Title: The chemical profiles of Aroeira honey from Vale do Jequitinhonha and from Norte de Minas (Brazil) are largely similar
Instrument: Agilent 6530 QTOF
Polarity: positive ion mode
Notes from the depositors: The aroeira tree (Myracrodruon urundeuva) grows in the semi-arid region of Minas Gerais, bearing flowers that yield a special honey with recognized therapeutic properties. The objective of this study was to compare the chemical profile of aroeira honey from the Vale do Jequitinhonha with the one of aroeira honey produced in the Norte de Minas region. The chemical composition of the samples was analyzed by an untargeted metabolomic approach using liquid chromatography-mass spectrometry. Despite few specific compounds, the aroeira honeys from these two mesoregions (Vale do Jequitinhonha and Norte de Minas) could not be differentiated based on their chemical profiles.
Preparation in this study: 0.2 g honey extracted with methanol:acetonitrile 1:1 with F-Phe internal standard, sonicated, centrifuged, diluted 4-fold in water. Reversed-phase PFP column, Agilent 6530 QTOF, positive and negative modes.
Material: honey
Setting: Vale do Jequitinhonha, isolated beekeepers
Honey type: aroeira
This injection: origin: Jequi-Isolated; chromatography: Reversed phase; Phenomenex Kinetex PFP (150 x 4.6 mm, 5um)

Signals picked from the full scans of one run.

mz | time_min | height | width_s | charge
244.043 | 9.37 | 1.2e3 | 3 | -
358.153 | 9.37 | 1.1e3 | 3 | -
379.100 | 9.37 | 2.0e3 | 5 | -
427.039 | 9.37 | 1.9e3 | 3 | -
385.051 | 9.37 | 1.8e3 | 3 | -
111.044 | 9.37 | 1.7e3 | 5 | -
109.066 | 9.37 | 1.4e3 | 8 | -
316.974 | 9.37 | 1.4e3 | 5 | -
108.055 | 9.37 | 1.2e3 | 5 | -
226.965 | 9.37 | 1.2e3 | 6 | -
300.995 | 9.37 | 1.2e3 | 5 | -
360.132 | 9.37 | 1.1e3 | 2 | -
303.100 | 9.37 | 1.1e3 | 5 | -
331.125 | 9.37 | 1.1e3 | 5 | -
286.202 | 9.38 | 2.6e3 | 5 | -
305.151 | 9.38 | 1.7e3 | 6 | -
160.077 | 9.38 | 1.3e3 | 5 | -
410.185 | 9.38 | 1.1e3 | 3 | -
463.173 | 9.38 | 1.0e3 | 4 | -
229.098 | 9.39 | 2.2e3 | 5 | -
284.115 | 9.39 | 1.8e3 | 5 | -
399.123 | 9.39 | 1.4e3 | 16 | -
144.176 | 9.39 | 1.2e3 | 7 | -
179.068 | 9.40 | 1.4e3 | 4 | -
123.080 | 9.40 | 1.1e3 | 10 | -
371.227 | 9.41 | 3.5e3 | 4 | -
161.059 | 9.41 | 2.0e3 | 15 | -
388.257 | 9.41 | 1.0e3 | 4 | -
132.044 | 9.41 | 1.0e3 | 7 | -
388.252 | 9.42 | 1.6e3 | 3 | -
345.151 | 9.42 | 1.3e3 | 10 | -
343.134 | 9.42 | 1.2e3 | 6 | -
151.109 | 9.42 | 9.7e2 | 7 | -
345.215 | 9.42 | 1.3e3 | 3 | -
174.057 | 9.42 | 1.2e3 | 11 | -
137.059 | 9.43 | 1.2e3 | 36 | -
270.088 | 9.44 | 1.6e3 | 4 | -
183.091 | 9.45 | 1.7e3 | 5 | -
283.166 | 9.45 | 1.1e3 | 5 | -
141.958 | 9.45 | 1.1e3 | 11 | -
197.012 | 9.45 | 9.9e2 | 6 | -
317.111 | 9.45 | 9.9e2 | 10 | -
116.932 | 9.46 | 1.2e3 | 16 | -
176.070 | 9.47 | 4.0e3 | 5 | -
185.108 | 9.47 | 3.2e3 | 6 | -
269.130 | 9.47 | 2.5e3 | 5 | -
244.943 | 9.47 | 1.9e3 | 35 | -
139.075 | 9.47 | 1.7e3 | 17 | -
161.055 | 9.47 | 1.4e3 | 4 | -
292.168 | 9.47 | 1.2e3 | 4 | -
144.104 | 9.47 | 1.1e3 | 2 | -
152.982 | 9.47 | 1.1e3 | 20 | -
209.116 | 9.48 | 2.6e3 | 5 | -
166.086 | 9.48 | 1.5e3 | 4 | -
127.074 | 9.48 | 1.4e3 | 16 | -
140.987 | 9.48 | 1.0e3 | 14 | -
305.154 | 9.48 | 1.4e3 | 10 | -
109.068 | 9.48 | 1.3e3 | 7 | -
138.965 | 9.48 | 1.2e3 | 12 | -
234.147 | 9.48 | 1.0e3 | 5 | -
410.184 | 9.49 | 2.7e3 | 4 | -
148.039 | 9.49 | 1.9e3 | 9 | -
267.119 | 9.49 | 1.9e3 | 3 | -
170.997 | 9.49 | 1.3e3 | 13 | -
126.967 | 9.49 | 1.2e3 | 33 | -
445.796 | 9.50 | 1.8e3 | 21 | -
425.159 | 9.50 | 1.2e3 | 5 | -
185.039 | 9.50 | 1.1e3 | 3 | -
407.190 | 9.51 | 2.1e3 | 3 | -
373.153 | 9.51 | 1.4e3 | 3 | -
245.133 | 9.51 | 1.3e3 | 7 | -
216.126 | 9.51 | 1.1e3 | 15 | -
131.163 | 9.51 | 1.0e3 | 12 | -
140.956 | 9.51 | 9.9e2 | 8 | -
337.092 | 9.52 | 2.4e3 | 3 | -
188.070 | 9.52 | 2.3e3 | 5 | -
307.080 | 9.52 | 1.4e3 | 6 | -
105.033 | 9.52 | 1.1e3 | 11 | -
382.149 | 9.52 | 1.1e3 | 3 | -
337.089 | 9.53 | 2.6e3 | 7 | -
158.060 | 9.53 | 2.2e3 | 5 | -
476.182 | 9.53 | 1.2e3 | 4 | 1
158.154 | 9.53 | 1.2e3 | 41 | -
233.130 | 9.53 | 1.2e3 | 6 | -
159.091 | 9.53 | 1.2e3 | 10 | -
317.115 | 9.53 | 1.0e3 | 5 | -
128.070 | 9.54 | 1.4e3 | 4 | -
111.091 | 9.54 | 1.3e3 | 20 | -
261.043 | 9.54 | 1.1e3 | 7 | -
207.032 | 9.54 | 1.0e3 | 12 | -
123.098 | 9.55 | 2.3e3 | 32 | -
311.113 | 9.55 | 1.1e3 | 6 | -
243.113 | 9.56 | 1.7e3 | 6 | -
223.098 | 9.56 | 9.8e2 | 3 | -
120.045 | 9.57 | 2.2e3 | 5 | -
315.155 | 9.57 | 1.5e3 | 30 | -
321.094 | 9.57 | 1.2e3 | 10 | -
136.077 | 9.57 | 1.0e3 | 12 | -
255.268 | 9.57 | 1.0e3 | 4 | -
162.054 | 9.58 | 1.2e3 | 5 | -
